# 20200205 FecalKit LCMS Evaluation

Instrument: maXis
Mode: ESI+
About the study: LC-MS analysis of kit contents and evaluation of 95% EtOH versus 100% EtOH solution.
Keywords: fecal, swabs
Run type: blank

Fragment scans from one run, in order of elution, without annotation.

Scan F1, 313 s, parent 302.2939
114.9403 [9%] / 138.0257 [7%] / 165.9752 [7%] / 166.9645 [6%] / 205.1032 [6%] / 211.0595 [10%] / 216.9031 [7%] / 237.9049 [8%] / 243.8488 [6%] / 248.0513 [10%] / 254.9284 [9%] / 255.0975 [6%] / 258.8866 [8%] / 258.9318 [11%] / 268.0267 [11%] / 270.1152 [8%] / 284.1962 [8%] / 285.2873 [6%] / 290.9126 [7%] / 296.9281 [9%] / 298.0099 [6%] / 302.2968 [100%]

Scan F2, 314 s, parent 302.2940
163.0214 [6%] / 165.0357 [12%] / 170.8343 [9%] / 179.1207 [9%] / 183.9107 [11%] / 196.8983 [6%] / 199.8831 [7%] / 201.8704 [12%] / 220.8389 [10%] / 221.8689 [8%] / 232.9064 [8%] / 240.9384 [11%] / 242.9229 [7%] / 250.8090 [9%] / 250.9728 [10%] / 260.8817 [12%] / 265.2059 [9%] / 267.8713 [9%] / 284.2887 [6%] / 286.2355 [11%] / 293.1310 [6%] / 302.2938 [100%]

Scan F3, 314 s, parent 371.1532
101.0339 [28%] / 129.0302 [31%] / 148.8875 [31%] / 237.0983 [32%] / 246.9069 [31%] / 252.9820 [38%] / 268.2492 [71%] / 279.1165 [28%] / 294.8973 [28%] / 297.9747 [32%] / 301.0872 [33%] / 306.9604 [57%] / 316.9290 [50%] / 319.0036 [29%] / 320.1766 [43%] / 327.0875 [31%] / 331.9474 [28%] / 344.3962 [45%] / 348.9964 [100%] / 349.9923 [28%] / 353.0483 [52%] / 369.1719 [51%]

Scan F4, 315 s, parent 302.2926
84.9117 [7%] / 91.0216 [5%] / 96.0578 [6%] / 122.0056 [5%] / 124.9698 [7%] / 133.9458 [5%] / 139.0605 [6%] / 158.0044 [9%] / 185.1132 [7%] / 188.9883 [6%] / 204.8698 [6%] / 211.9752 [6%] / 241.0588 [5%] / 243.9755 [8%] / 244.8088 [5%] / 249.1000 [7%] / 261.9208 [8%] / 266.8575 [5%] / 276.9044 [5%] / 280.9735 [6%] / 284.2810 [13%] / 302.2945 [100%]

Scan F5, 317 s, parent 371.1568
109.8925 [35%] / 123.0488 [39%] / 187.9262 [33%] / 209.0661 [33%] / 227.1888 [38%] / 268.2463 [33%] / 290.9616 [38%] / 297.0289 [34%] / 317.9837 [33%] / 318.8949 [37%] / 320.8981 [37%] / 328.3919 [37%] / 329.9484 [34%] / 337.8904 [38%] / 338.9961 [35%] / 348.9483 [35%] / 348.9960 [65%] / 358.0005 [38%] / 360.0006 [64%] / 369.1225 [33%] / 369.1782 [46%] / 371.1526 [100%]

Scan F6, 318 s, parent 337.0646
140.0445 [7%] / 141.9038 [7%] / 157.0279 [7%] / 178.8718 [7%] / 180.0855 [7%] / 210.0185 [8%] / 220.8895 [8%] / 240.8517 [7%] / 249.0106 [7%] / 255.0011 [8%] / 262.1026 [8%] / 268.8085 [9%] / 268.9427 [7%] / 275.0736 [8%] / 276.9536 [8%] / 288.9266 [11%] / 288.9758 [7%] / 307.7169 [8%] / 314.9139 [8%] / 321.9261 [9%] / 335.1983 [9%] / 337.0649 [100%]

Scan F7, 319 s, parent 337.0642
85.0344 [6%] / 126.9835 [6%] / 137.1087 [7%] / 140.8959 [8%] / 155.1554 [8%] / 184.9735 [6%] / 202.0879 [6%] / 203.0992 [8%] / 211.0859 [13%] / 221.1006 [10%] / 222.9240 [7%] / 238.8531 [7%] / 244.9771 [11%] / 260.9895 [6%] / 263.9199 [7%] / 276.8704 [10%] / 294.8285 [7%] / 313.8998 [8%] / 316.0386 [8%] / 330.9469 [8%] / 335.2102 [14%] / 337.0664 [100%]

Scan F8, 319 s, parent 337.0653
99.0533 [12%] / 109.0759 [13%] / 111.0578 [11%] / 123.0176 [14%] / 159.9715 [10%] / 176.8899 [10%] / 188.0039 [12%] / 191.0910 [10%] / 206.8690 [9%] / 210.8980 [14%] / 235.1974 [13%] / 236.8951 [14%] / 238.9236 [10%] / 244.9889 [13%] / 246.8965 [9%] / 272.0817 [9%] / 284.9552 [12%] / 286.7022 [9%] / 295.1826 [17%] / 321.2096 [9%] / 335.2092 [29%] / 337.0651 [100%]

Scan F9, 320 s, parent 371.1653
94.9855 [51%] / 137.0338 [84%] / 159.0610 [39%] / 165.9494 [48%] / 186.9432 [48%] / 196.8829 [39%] / 207.9183 [66%] / 211.9013 [63%] / 240.8936 [55%] / 261.8708 [52%] / 268.1064 [66%] / 271.9224 [40%] / 297.1436 [56%] / 304.9315 [60%] / 307.9864 [100%] / 309.1765 [43%] / 316.1319 [57%] / 317.7053 [50%] / 320.0466 [52%] / 329.9873 [40%] / 331.9389 [51%] / 350.8547 [41%]

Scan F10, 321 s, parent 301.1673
101.0349 [74%] / 119.0648 [100%] / 154.9686 [68%] / 163.9606 [68%] / 166.9578 [77%] / 182.0816 [60%] / 185.1121 [84%] / 191.0134 [56%] / 200.9681 [61%] / 204.9956 [68%] / 239.8869 [65%] / 241.9180 [67%] / 244.8775 [58%] / 256.0465 [58%] / 256.9421 [98%] / 266.9609 [65%] / 268.0783 [89%] / 279.0412 [88%] / 282.2719 [88%] / 284.9962 [61%] / 298.0927 [67%] / 299.2419 [61%]

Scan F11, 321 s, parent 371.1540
123.0547 [10%] / 132.0402 [11%] / 138.9711 [12%] / 151.0889 [14%] / 156.0402 [10%] / 224.9801 [12%] / 227.9059 [10%] / 249.9158 [11%] / 264.8999 [12%] / 285.9352 [11%] / 289.0663 [13%] / 297.1227 [10%] / 297.9839 [12%] / 310.8197 [12%] / 328.9429 [11%] / 329.9954 [14%] / 334.3327 [11%] / 338.9933 [23%] / 339.9846 [10%] / 348.9883 [12%] / 360.0130 [11%] / 371.1511 [100%]

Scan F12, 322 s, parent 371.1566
84.9313 [9%] / 100.9442 [10%] / 159.0992 [12%] / 164.8873 [10%] / 205.9948 [8%] / 215.0567 [12%] / 219.0586 [8%] / 221.0323 [9%] / 232.9006 [9%] / 263.0650 [9%] / 282.9795 [12%] / 295.1158 [12%] / 324.8178 [8%] / 325.9842 [10%] / 328.3687 [9%] / 329.6714 [8%] / 329.9772 [11%] / 350.9909 [12%] / 355.2583 [9%] / 357.2874 [9%] / 363.9923 [11%] / 371.1562 [100%]

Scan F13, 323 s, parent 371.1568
123.9700 [12%] / 130.9767 [11%] / 222.9498 [11%] / 271.9142 [10%] / 290.9118 [11%] / 297.9778 [11%] / 299.9819 [10%] / 320.9788 [11%] / 326.1903 [10%] / 328.9856 [11%] / 334.3928 [13%] / 338.9355 [10%] / 343.1750 [12%] / 345.0485 [10%] / 348.9960 [18%] / 349.0491 [10%] / 352.0046 [15%] / 352.1439 [11%] / 355.2978 [21%] / 357.7817 [11%] / 360.0045 [12%] / 371.1548 [100%]

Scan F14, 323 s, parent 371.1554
85.0728 [7%] / 99.0530 [6%] / 120.9530 [6%] / 131.0243 [6%] / 185.0636 [7%] / 185.9330 [6%] / 187.0049 [6%] / 216.8832 [6%] / 248.0829 [7%] / 254.9201 [7%] / 269.9337 [6%] / 286.2116 [10%] / 307.8606 [6%] / 310.9426 [7%] / 313.8094 [7%] / 319.9314 [6%] / 335.0852 [7%] / 338.0013 [6%] / 338.0783 [9%] / 338.9906 [6%] / 355.2663 [6%] / 371.1595 [100%]

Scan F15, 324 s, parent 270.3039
80.9098 [3%] / 123.0790 [3%] / 124.9965 [3%] / 135.0641 [3%] / 160.8972 [2%] / 167.0022 [3%] / 175.9811 [4%] / 181.9996 [5%] / 186.2014 [16%] / 189.8504 [4%] / 197.0556 [3%] / 197.1373 [3%] / 198.9972 [2%] / 202.9814 [3%] / 205.1246 [3%] / 207.1913 [5%] / 211.0504 [4%] / 214.0347 [2%] / 226.9275 [3%] / 242.0623 [3%] / 244.9626 [3%] / 270.3030 [100%]

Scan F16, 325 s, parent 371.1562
97.0337 [8%] / 101.0270 [6%] / 139.9327 [7%] / 195.0120 [8%] / 195.9360 [7%] / 280.9645 [7%] / 308.2498 [7%] / 318.9774 [7%] / 320.2726 [6%] / 326.8557 [7%] / 328.8516 [7%] / 331.0003 [9%] / 335.0568 [7%] / 338.9939 [8%] / 339.9925 [12%] / 348.9992 [10%] / 350.9995 [9%] / 353.2346 [7%] / 357.9969 [9%] / 369.1765 [10%] / 369.2187 [6%] / 371.1566 [100%]

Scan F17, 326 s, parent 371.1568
99.9602 [6%] / 140.8962 [6%] / 150.0440 [7%] / 187.0953 [6%] / 198.0838 [7%] / 204.9077 [6%] / 236.8983 [6%] / 252.8111 [6%] / 257.1393 [8%] / 265.9279 [7%] / 288.9218 [7%] / 318.3587 [6%] / 329.1970 [6%] / 330.9153 [6%] / 332.9823 [8%] / 336.2964 [7%] / 339.0075 [8%] / 349.9978 [11%] / 350.8764 [7%] / 352.1282 [7%] / 357.9981 [8%] / 371.1568 [100%]

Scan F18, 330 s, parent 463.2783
114.9439 [15%] / 152.8685 [12%] / 162.8972 [13%] / 210.0752 [13%] / 235.0932 [15%] / 236.9790 [12%] / 239.0012 [17%] / 243.1221 [100%] / 258.9708 [13%] / 274.9741 [13%] / 364.4075 [13%] / 392.9945 [23%] / 406.4982 [13%] / 416.6916 [12%] / 420.8343 [11%] / 424.9622 [20%] / 438.9436 [12%] / 440.1620 [13%] / 450.6588 [11%] / 458.9029 [17%] / 461.1146 [13%] / 461.2441 [12%]

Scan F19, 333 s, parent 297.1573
91.0344 [8%] / 95.0405 [7%] / 123.0197 [10%] / 126.9798 [8%] / 138.9879 [7%] / 143.0190 [7%] / 154.9016 [10%] / 169.0669 [7%] / 183.0107 [7%] / 214.9014 [13%] / 227.0904 [12%] / 231.0395 [8%] / 234.9498 [10%] / 250.9226 [8%] / 253.9795 [7%] / 263.2268 [8%] / 264.0275 [9%] / 279.2239 [8%] / 281.1053 [9%] / 283.1308 [7%] / 295.1743 [10%] / 297.1553 [100%]

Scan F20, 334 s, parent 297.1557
107.9383 [10%] / 109.0750 [10%] / 113.0390 [9%] / 120.0555 [9%] / 130.8647 [9%] / 133.0803 [8%] / 140.0068 [8%] / 152.8462 [9%] / 172.9591 [9%] / 176.9170 [12%] / 203.9854 [8%] / 210.8830 [14%] / 222.9335 [8%] / 231.0717 [12%] / 232.9001 [9%] / 239.9364 [10%] / 264.2831 [11%] / 267.9855 [8%] / 281.1636 [8%] / 291.8978 [8%] / 295.2167 [8%] / 297.1549 [100%]

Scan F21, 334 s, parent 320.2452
88.0103 [10%] / 107.0193 [9%] / 134.0809 [9%] / 136.9661 [9%] / 141.9339 [9%] / 190.9382 [6%] / 193.8697 [7%] / 214.9109 [8%] / 236.9721 [6%] / 241.8814 [5%] / 253.8800 [8%] / 253.9313 [10%] / 255.9531 [5%] / 260.8954 [9%] / 261.1117 [7%] / 263.9553 [8%] / 264.9980 [6%] / 283.9032 [10%] / 314.8892 [9%] / 318.2615 [8%] / 318.3104 [7%] / 320.2442 [100%]

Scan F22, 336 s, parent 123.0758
83.0287 [8%] / 89.9212 [10%] / 90.9182 [16%] / 99.9204 [26%] / 112.9445 [8%] / 113.9378 [100%] / 114.9404 [8%] / 123.0732 [22%]

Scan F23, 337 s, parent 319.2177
89.0307 [11%] / 119.0453 [12%] / 140.0524 [9%] / 143.8406 [12%] / 146.9905 [10%] / 150.0206 [10%] / 155.0633 [9%] / 155.0876 [8%] / 157.8808 [8%] / 176.0528 [14%] / 177.0352 [8%] / 190.8966 [9%] / 209.9178 [8%] / 211.9058 [12%] / 226.0232 [20%] / 231.0703 [11%] / 243.0354 [13%] / 245.1366 [9%] / 245.9658 [11%] / 254.9239 [10%] / 317.1514 [10%] / 319.2130 [100%]

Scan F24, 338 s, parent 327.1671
76.9705 [16%] / 99.9635 [12%] / 123.8654 [12%] / 128.9590 [10%] / 154.0347 [11%] / 159.0932 [13%] / 181.1063 [11%] / 196.9012 [12%] / 197.8595 [12%] / 199.1294 [12%] / 209.0262 [11%] / 227.0126 [13%] / 228.8729 [10%] / 246.9421 [13%] / 251.0334 [16%] / 262.9069 [11%] / 291.9728 [10%] / 297.0475 [13%] / 297.1647 [15%] / 309.2499 [12%] / 325.1654 [11%] / 327.1697 [100%]

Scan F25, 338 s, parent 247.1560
83.0315 [5%] / 124.0629 [100%] / 125.0658 [6%] / 126.9785 [6%] / 133.0373 [5%] / 138.8905 [7%] / 144.0883 [6%] / 144.9399 [6%] / 157.9329 [7%] / 165.0938 [6%] / 166.9211 [7%] / 182.9536 [7%] / 183.0038 [7%] / 189.0929 [4%] / 194.8497 [8%] / 206.1278 [7%] / 206.8701 [5%] / 247.1555 [19%]

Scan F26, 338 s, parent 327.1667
122.9936 [57%] / 123.0189 [74%] / 137.0249 [55%] / 159.0648 [61%] / 178.8555 [51%] / 194.8981 [59%] / 198.0526 [57%] / 204.9108 [100%] / 207.9371 [57%] / 209.0640 [70%] / 224.0662 [62%] / 230.9854 [77%] / 254.7123 [70%] / 263.0514 [55%] / 280.9319 [62%] / 292.8595 [75%] / 297.1541 [70%] / 304.0209 [55%] / 305.8198 [77%] / 306.1426 [64%] / 315.1733 [55%] / 325.1411 [80%]

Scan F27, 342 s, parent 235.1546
97.0326 [9%] / 112.9698 [13%] / 123.0215 [6%] / 134.9986 [7%] / 144.9635 [8%] / 145.0031 [8%] / 163.0556 [15%] / 176.8768 [8%] / 176.9871 [10%] / 179.0866 [21%] / 187.0698 [13%] / 190.9092 [8%] / 191.1209 [7%] / 194.8412 [7%] / 198.9668 [8%] / 208.9971 [11%] / 211.0978 [8%] / 211.9603 [9%] / 212.9355 [13%] / 217.1247 [9%] / 220.1250 [9%] / 235.1532 [100%]

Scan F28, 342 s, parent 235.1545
82.9910 [7%] / 99.9606 [8%] / 119.0231 [6%] / 130.9772 [9%] / 134.9917 [7%] / 135.9801 [6%] / 150.0374 [8%] / 158.9636 [8%] / 166.0751 [8%] / 170.0424 [8%] / 170.9419 [5%] / 179.0868 [27%] / 192.9161 [6%] / 195.9526 [7%] / 203.8898 [5%] / 210.9493 [6%] / 212.1258 [11%] / 213.9024 [12%] / 214.1037 [9%] / 224.9197 [6%] / 229.9821 [6%] / 235.1543 [100%]

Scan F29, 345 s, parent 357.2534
80.9198 [2%] / 95.0566 [2%] / 107.0454 [2%] / 138.9658 [2%] / 145.0276 [2%] / 170.0403 [2%] / 178.8673 [4%] / 180.9314 [2%] / 182.9582 [3%] / 198.8965 [2%] / 268.8151 [2%] / 268.9416 [2%] / 270.9251 [2%] / 289.9522 [2%] / 290.9525 [2%] / 293.0594 [2%] / 299.9135 [1%] / 310.8250 [2%] / 314.8671 [2%] / 339.0432 [2%] / 339.2125 [3%] / 357.2509 [100%]

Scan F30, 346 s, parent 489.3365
121.0802 [9%] / 129.0320 [8%] / 156.9995 [10%] / 172.9990 [6%] / 192.8615 [8%] / 203.0084 [7%] / 204.8680 [6%] / 236.9820 [6%] / 254.9843 [6%] / 261.8061 [7%] / 287.0972 [11%] / 311.0302 [9%] / 357.9374 [7%] / 365.9600 [10%] / 385.1469 [9%] / 401.1616 [14%] / 419.1580 [8%] / 425.1497 [8%] / 442.1875 [12%] / 463.0013 [6%] / 487.0806 [8%] / 489.3379 [100%]

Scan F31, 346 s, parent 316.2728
88.0473 [21%] / 106.0582 [77%] / 123.0908 [18%] / 126.9610 [11%] / 130.9774 [9%] / 135.0616 [14%] / 140.0610 [10%] / 154.9762 [10%] / 164.9194 [10%] / 188.9433 [10%] / 193.0847 [11%] / 200.9935 [17%] / 206.0664 [10%] / 222.9083 [12%] / 258.2332 [11%] / 270.0683 [10%] / 270.8969 [16%] / 276.9089 [10%] / 297.1479 [10%] / 313.9831 [9%] / 314.2062 [12%] / 316.2735 [100%]

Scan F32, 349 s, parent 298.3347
89.0313 [9%] / 115.9290 [11%] / 127.9204 [11%] / 131.0447 [9%] / 140.9764 [10%] / 143.9723 [12%] / 149.0085 [12%] / 150.1180 [10%] / 170.9309 [11%] / 180.9094 [14%] / 186.2041 [17%] / 194.2347 [14%] / 219.8759 [13%] / 222.8984 [15%] / 233.8948 [9%] / 241.1273 [11%] / 258.9159 [9%] / 278.8814 [11%] / 280.2454 [9%] / 280.8828 [12%] / 281.2181 [10%] / 298.3382 [100%]

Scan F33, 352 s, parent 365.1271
80.9198 [9%] / 84.9296 [10%] / 119.0010 [9%] / 123.0199 [9%] / 139.0507 [11%] / 157.0070 [10%] / 162.9771 [8%] / 220.9218 [9%] / 228.0212 [14%] / 237.0961 [9%] / 239.9307 [10%] / 258.9772 [9%] / 260.8634 [7%] / 261.1102 [8%] / 269.1677 [10%] / 293.1554 [8%] / 300.9152 [8%] / 327.1775 [8%] / 347.0046 [11%] / 351.8652 [12%] / 352.3980 [13%] / 365.1313 [100%]

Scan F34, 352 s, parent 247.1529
124.0633 [100%] / 125.0672 [9%] / 145.8860 [12%] / 151.9430 [8%] / 165.0912 [21%] / 178.9691 [9%] / 182.0269 [8%] / 188.9288 [13%] / 206.8666 [7%] / 211.9363 [10%] / 221.1336 [19%] / 223.0461 [6%] / 230.1180 [6%] / 243.0891 [12%] / 247.1490 [16%]

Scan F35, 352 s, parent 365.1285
90.9486 [6%] / 93.0419 [7%] / 112.9694 [10%] / 138.9835 [7%] / 209.1042 [7%] / 226.9264 [7%] / 246.1195 [8%] / 258.9405 [7%] / 261.1258 [7%] / 270.9148 [8%] / 274.9790 [7%] / 278.9558 [6%] / 282.8130 [8%] / 285.1450 [7%] / 297.0853 [7%] / 317.9303 [9%] / 321.0785 [8%] / 322.7953 [9%] / 325.8874 [7%] / 343.0230 [9%] / 344.4247 [7%] / 365.1299 [100%]

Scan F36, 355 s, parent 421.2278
97.9613 [10%] / 146.9581 [22%] / 147.0932 [12%] / 148.0491 [9%] / 182.0086 [16%] / 182.9470 [16%] / 209.0642 [10%] / 209.9244 [11%] / 232.0462 [10%] / 234.9459 [11%] / 237.9947 [14%] / 272.9947 [13%] / 306.0111 [13%] / 326.9211 [14%] / 343.0035 [17%] / 362.8511 [15%] / 370.3717 [11%] / 373.1994 [11%] / 406.9803 [12%] / 419.1930 [12%] / 419.2236 [10%] / 421.2248 [100%]

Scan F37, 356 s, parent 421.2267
83.0592 [6%] / 109.0407 [6%] / 130.9727 [6%] / 146.9585 [7%] / 150.8732 [6%] / 172.0835 [10%] / 196.0516 [5%] / 210.9554 [6%] / 226.9648 [7%] / 258.1052 [6%] / 260.1504 [5%] / 268.0626 [7%] / 321.1323 [12%] / 345.3489 [9%] / 345.9787 [8%] / 359.9206 [6%] / 363.2408 [6%] / 369.0964 [6%] / 400.4838 [6%] / 419.1714 [8%] / 419.2064 [8%] / 421.2260 [100%]

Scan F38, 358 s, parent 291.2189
112.0596 [6%] / 143.9776 [9%] / 156.8671 [8%] / 156.9936 [6%] / 160.8990 [7%] / 169.9425 [6%] / 178.9155 [8%] / 192.8905 [6%] / 220.9854 [6%] / 224.0536 [10%] / 224.9124 [7%] / 234.8217 [6%] / 244.0019 [8%] / 249.1668 [9%] / 250.7858 [8%] / 251.7264 [6%] / 251.8901 [7%] / 256.0276 [7%] / 273.1511 [7%] / 280.0408 [10%] / 285.9786 [6%] / 291.2166 [100%]

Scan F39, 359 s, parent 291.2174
80.9201 [7%] / 93.0410 [7%] / 143.9708 [6%] / 162.9719 [8%] / 163.0865 [5%] / 175.0116 [8%] / 195.0177 [7%] / 196.0321 [7%] / 197.0693 [4%] / 203.8886 [7%] / 207.8758 [4%] / 208.9781 [4%] / 210.8157 [6%] / 227.9293 [9%] / 230.9513 [7%] / 239.8667 [7%] / 239.9098 [7%] / 251.1492 [5%] / 286.8652 [11%] / 291.2187 [100%]

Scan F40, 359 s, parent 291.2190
98.9618 [4%] / 112.9652 [4%] / 137.9389 [5%] / 166.9604 [6%] / 179.0451 [4%] / 182.9317 [5%] / 186.9077 [4%] / 188.8066 [5%] / 193.1222 [6%] / 194.0440 [4%] / 196.8445 [3%] / 217.0340 [4%] / 228.8304 [3%] / 232.1324 [4%] / 254.9950 [6%] / 268.1061 [4%] / 286.8700 [5%] / 289.1271 [6%] / 289.1963 [5%] / 291.2165 [100%]

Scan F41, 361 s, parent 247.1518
85.0727 [5%] / 124.0626 [100%] / 125.0659 [8%] / 139.8668 [5%] / 170.0208 [6%] / 173.8806 [5%] / 177.1089 [5%] / 186.1210 [6%] / 189.1454 [5%] / 202.8938 [5%] / 203.2380 [4%] / 204.8690 [5%] / 206.9550 [5%] / 207.0135 [6%] / 221.1342 [5%] / 236.9364 [5%] / 247.1521 [15%]

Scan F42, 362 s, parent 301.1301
131.0067 [7%] / 140.8893 [6%] / 144.9877 [9%] / 168.0057 [6%] / 176.8752 [6%] / 178.1056 [6%] / 189.1018 [7%] / 190.0415 [8%] / 206.8751 [7%] / 216.9700 [5%] / 226.0292 [9%] / 226.9431 [8%] / 241.9270 [7%] / 242.8802 [8%] / 245.0654 [6%] / 245.1292 [12%] / 250.0443 [6%] / 253.0198 [8%] / 262.9813 [7%] / 268.9993 [12%] / 280.0522 [6%] / 301.1327 [100%]

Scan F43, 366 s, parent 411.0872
91.0222 [3%] / 115.0847 [5%] / 137.0012 [4%] / 152.9985 [7%] / 157.0757 [3%] / 181.0296 [4%] / 200.9839 [5%] / 214.9425 [3%] / 228.9203 [3%] / 236.1360 [5%] / 236.8512 [5%] / 240.8978 [3%] / 291.0877 [4%] / 297.0665 [4%] / 301.1287 [4%] / 323.0432 [4%] / 358.8361 [3%] / 369.2408 [4%] / 371.1494 [4%] / 377.6683 [8%] / 392.2829 [5%] / 411.0883 [100%]

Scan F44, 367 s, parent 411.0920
125.0661 [6%] / 127.0224 [9%] / 165.1089 [6%] / 188.9438 [6%] / 199.0968 [8%] / 210.0687 [6%] / 230.9413 [8%] / 270.8791 [6%] / 285.1447 [7%] / 290.1548 [6%] / 307.1827 [7%] / 349.1905 [7%] / 352.8607 [8%] / 355.1492 [6%] / 366.4393 [7%] / 371.1811 [6%] / 371.7966 [6%] / 378.4020 [8%] / 382.0037 [6%] / 409.1983 [7%] / 409.2506 [7%] / 411.0892 [100%]

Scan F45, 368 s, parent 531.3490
80.0254 [11%] / 80.9184 [11%] / 189.1124 [11%] / 251.0907 [10%] / 268.8700 [13%] / 281.1235 [12%] / 328.9087 [10%] / 370.7719 [12%] / 429.9909 [11%] / 430.7985 [10%] / 436.8252 [13%] / 451.8381 [11%] / 452.1427 [21%] / 454.9751 [12%] / 457.0953 [10%] / 469.3836 [9%] / 470.8900 [12%] / 475.0631 [9%] / 488.2555 [15%] / 528.7470 [10%] / 529.3749 [11%] / 531.3482 [100%]

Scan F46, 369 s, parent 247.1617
124.0632 [100%] / 125.0635 [8%] / 148.0659 [6%] / 176.1022 [5%] / 185.1023 [4%] / 204.1244 [8%] / 206.1202 [9%] / 212.1286 [15%] / 221.1284 [7%]

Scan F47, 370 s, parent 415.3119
101.0874 [12%] / 112.8982 [17%] / 114.9343 [12%] / 118.0591 [11%] / 119.9757 [13%] / 123.0161 [14%] / 156.9971 [13%] / 182.0509 [12%] / 188.9078 [11%] / 206.9070 [23%] / 218.9257 [12%] / 227.1831 [61%] / 231.1246 [14%] / 267.1411 [13%] / 298.2246 [14%] / 299.2228 [11%] / 300.2502 [12%] / 357.0358 [11%] / 359.0916 [14%] / 388.3488 [13%] / 413.2332 [11%] / 415.3101 [100%]

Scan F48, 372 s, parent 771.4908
107.9406 [11%] / 136.8888 [13%] / 153.0704 [13%] / 154.0778 [21%] / 163.9211 [11%] / 237.0979 [11%] / 250.9726 [14%] / 348.9113 [11%] / 353.7761 [11%] / 368.1486 [14%] / 427.1110 [12%] / 430.4761 [12%] / 438.0924 [12%] / 460.6930 [14%] / 466.1694 [15%] / 475.0981 [12%] / 527.2173 [14%] / 664.8406 [10%] / 672.7304 [9%] / 680.9786 [11%] / 709.8785 [16%] / 771.4908 [100%]

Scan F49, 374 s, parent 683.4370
190.9074 [8%] / 215.0712 [9%] / 250.9826 [11%] / 266.1500 [8%] / 280.9795 [11%] / 283.1335 [7%] / 306.9897 [8%] / 307.1089 [8%] / 324.9922 [14%] / 354.7606 [9%] / 364.1011 [7%] / 420.8756 [7%] / 482.8116 [10%] / 488.9553 [8%] / 496.4199 [11%] / 543.6656 [8%] / 544.8550 [9%] / 559.9822 [7%] / 587.8410 [9%] / 638.3991 [11%] / 638.9306 [9%] / 683.4372 [100%]

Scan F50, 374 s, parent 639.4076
118.9655 [12%] / 125.0723 [8%] / 168.8376 [8%] / 200.0963 [9%] / 206.1411 [9%] / 221.8972 [11%] / 243.1064 [12%] / 319.2042 [10%] / 389.3019 [9%] / 461.1695 [9%] / 464.8380 [13%] / 516.1823 [9%] / 522.3835 [9%] / 534.8145 [9%] / 537.9841 [10%] / 562.0723 [8%] / 594.0687 [11%] / 599.3716 [8%] / 606.0314 [9%] / 636.4327 [9%] / 636.4832 [8%] / 639.4130 [100%]

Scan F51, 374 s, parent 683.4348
123.0131 [10%] / 138.9820 [13%] / 150.9870 [12%] / 167.9323 [13%] / 215.1000 [11%] / 225.1226 [17%] / 229.0996 [11%] / 246.1074 [13%] / 349.0747 [13%] / 349.9966 [11%] / 356.7765 [11%] / 356.8282 [14%] / 382.9308 [11%] / 458.4457 [15%] / 531.8782 [10%] / 548.9273 [11%] / 576.9600 [11%] / 618.6949 [12%] / 624.3954 [13%] / 647.7669 [13%] / 664.0249 [11%] / 683.4349 [100%]

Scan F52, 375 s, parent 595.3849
199.0050 [8%] / 240.9505 [9%] / 264.9146 [8%] / 276.8282 [13%] / 325.1207 [12%] / 331.1460 [8%] / 337.0953 [8%] / 366.0278 [10%] / 409.1138 [12%] / 424.8443 [9%] / 437.0802 [9%] / 457.3371 [8%] / 462.8766 [10%] / 496.9685 [13%] / 499.1554 [14%] / 522.9113 [9%] / 554.9995 [9%] / 569.9913 [12%] / 570.9484 [8%] / 593.3651 [9%] / 593.8747 [10%] / 595.3822 [100%]

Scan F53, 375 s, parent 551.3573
123.0158 [7%] / 125.0359 [6%] / 162.8952 [7%] / 185.1475 [8%] / 193.0612 [9%] / 214.8602 [8%] / 230.8869 [10%] / 239.0692 [7%] / 287.1367 [8%] / 293.8914 [8%] / 320.9471 [9%] / 389.9173 [8%] / 416.7916 [9%] / 439.1262 [7%] / 448.8598 [7%] / 465.2640 [7%] / 477.3481 [7%] / 491.3091 [11%] / 510.7822 [8%] / 512.0118 [7%] / 526.4194 [9%] / 551.3519 [100%]

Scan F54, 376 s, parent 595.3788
80.9181 [13%] / 100.9596 [9%] / 132.9032 [8%] / 134.9477 [10%] / 228.8870 [10%] / 298.8598 [9%] / 326.8926 [10%] / 351.1220 [8%] / 415.2160 [8%] / 431.3189 [10%] / 451.0847 [8%] / 464.7726 [11%] / 501.5104 [12%] / 515.2600 [9%] / 526.7642 [9%] / 532.2403 [9%] / 533.8475 [8%] / 546.9433 [10%] / 549.9864 [9%] / 577.9572 [8%] / 592.0416 [8%] / 595.3822 [100%]

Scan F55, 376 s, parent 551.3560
156.0531 [7%] / 163.0229 [10%] / 198.0674 [7%] / 212.8705 [7%] / 234.8148 [10%] / 235.0791 [9%] / 256.8520 [7%] / 268.9948 [8%] / 327.9872 [9%] / 346.8881 [7%] / 349.7571 [7%] / 353.2584 [7%] / 385.0286 [7%] / 409.2103 [7%] / 416.8858 [7%] / 420.8094 [7%] / 427.2170 [9%] / 454.7247 [9%] / 504.8062 [7%] / 508.0057 [9%] / 532.5318 [6%] / 551.3530 [100%]

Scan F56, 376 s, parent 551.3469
83.0301 [9%] / 129.0325 [10%] / 156.9741 [9%] / 163.0526 [9%] / 189.0286 [9%] / 193.1030 [10%] / 214.8613 [8%] / 252.7821 [8%] / 267.1466 [10%] / 271.2485 [11%] / 291.1193 [11%] / 344.8349 [9%] / 378.9477 [8%] / 400.8704 [8%] / 404.1418 [9%] / 413.1095 [9%] / 454.9716 [9%] / 471.1104 [12%] / 486.2275 [12%] / 486.7151 [8%] / 549.0508 [10%] / 551.3508 [100%]

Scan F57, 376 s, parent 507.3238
81.0398 [7%] / 91.0456 [6%] / 137.0336 [7%] / 138.9821 [11%] / 217.9258 [6%] / 220.9411 [6%] / 246.8664 [7%] / 251.0625 [6%] / 254.9446 [7%] / 259.0848 [6%] / 261.0772 [7%] / 262.8414 [7%] / 339.9112 [6%] / 402.8138 [8%] / 403.9719 [6%] / 438.9490 [9%] / 462.6999 [7%] / 469.0267 [8%] / 481.7809 [8%] / 483.7945 [6%] / 505.3059 [7%] / 507.3283 [100%]

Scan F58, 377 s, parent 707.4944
157.0190 [6%] / 170.9393 [7%] / 191.0492 [8%] / 221.0001 [8%] / 282.8584 [8%] / 302.3632 [6%] / 358.7967 [7%] / 358.8194 [7%] / 497.1335 [6%] / 502.9657 [7%] / 513.7582 [11%] / 553.9194 [8%] / 604.0157 [8%] / 605.9268 [7%] / 620.1089 [11%] / 622.3607 [7%] / 625.2316 [8%] / 634.4763 [9%] / 644.0119 [9%] / 645.9525 [7%] / 666.4724 [7%] / 707.4948 [100%]

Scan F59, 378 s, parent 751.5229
252.8943 [9%] / 266.0072 [8%] / 279.1400 [7%] / 286.8690 [9%] / 306.7823 [7%] / 320.8633 [7%] / 331.2789 [8%] / 347.1737 [7%] / 364.7902 [7%] / 373.3511 [8%] / 376.1987 [7%] / 420.9292 [7%] / 518.0367 [7%] / 546.9573 [7%] / 550.7870 [9%] / 554.6610 [8%] / 582.0063 [8%] / 622.0729 [8%] / 677.5056 [8%] / 682.9603 [7%] / 689.1033 [7%] / 751.5182 [100%]

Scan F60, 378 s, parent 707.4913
172.9217 [9%] / 188.1083 [8%] / 208.8760 [11%] / 230.0636 [9%] / 251.1150 [7%] / 308.8399 [11%] / 340.7015 [8%] / 358.8440 [8%] / 370.9634 [9%] / 440.9924 [7%] / 459.7479 [8%] / 481.0136 [8%] / 539.0954 [9%] / 549.4679 [7%] / 601.0493 [10%] / 607.0257 [9%] / 626.8055 [7%] / 644.0104 [11%] / 646.6457 [9%] / 668.9891 [10%] / 674.0728 [7%] / 707.4917 [100%]

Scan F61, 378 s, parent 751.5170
207.0547 [6%] / 267.9871 [6%] / 292.7660 [6%] / 375.0274 [7%] / 377.2564 [6%] / 387.9205 [8%] / 427.9748 [7%] / 578.0945 [6%] / 600.1588 [6%] / 606.9053 [6%] / 632.0693 [6%] / 647.7124 [6%] / 651.5509 [8%] / 654.9384 [6%] / 657.0013 [11%] / 661.1328 [7%] / 675.3580 [7%] / 686.7843 [8%] / 711.9069 [7%] / 749.4812 [6%] / 749.5372 [6%] / 751.5211 [100%]

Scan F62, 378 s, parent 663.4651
128.0650 [4%] / 132.9630 [7%] / 193.8978 [5%] / 194.8161 [4%] / 204.8914 [8%] / 235.9163 [4%] / 236.7874 [8%] / 251.9160 [8%] / 300.8880 [5%] / 355.1951 [5%] / 434.7990 [7%] / 436.7327 [5%] / 462.7456 [5%] / 464.3749 [5%] / 576.8224 [5%] / 589.5034 [6%] / 616.9291 [5%] / 622.0284 [6%] / 623.5164 [6%] / 644.7278 [5%] / 661.4528 [17%] / 663.4636 [100%]

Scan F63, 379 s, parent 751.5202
123.0153 [11%] / 160.0413 [10%] / 217.8511 [11%] / 218.8839 [13%] / 258.9670 [16%] / 269.0555 [16%] / 282.9512 [11%] / 298.8426 [12%] / 301.1159 [9%] / 303.8210 [10%] / 340.8289 [10%] / 419.0528 [9%] / 470.8055 [14%] / 498.1442 [9%] / 549.6570 [13%] / 582.3176 [16%] / 699.4119 [11%] / 704.5305 [10%] / 709.0793 [12%] / 728.9235 [10%] / 749.3077 [10%] / 751.5173 [100%]
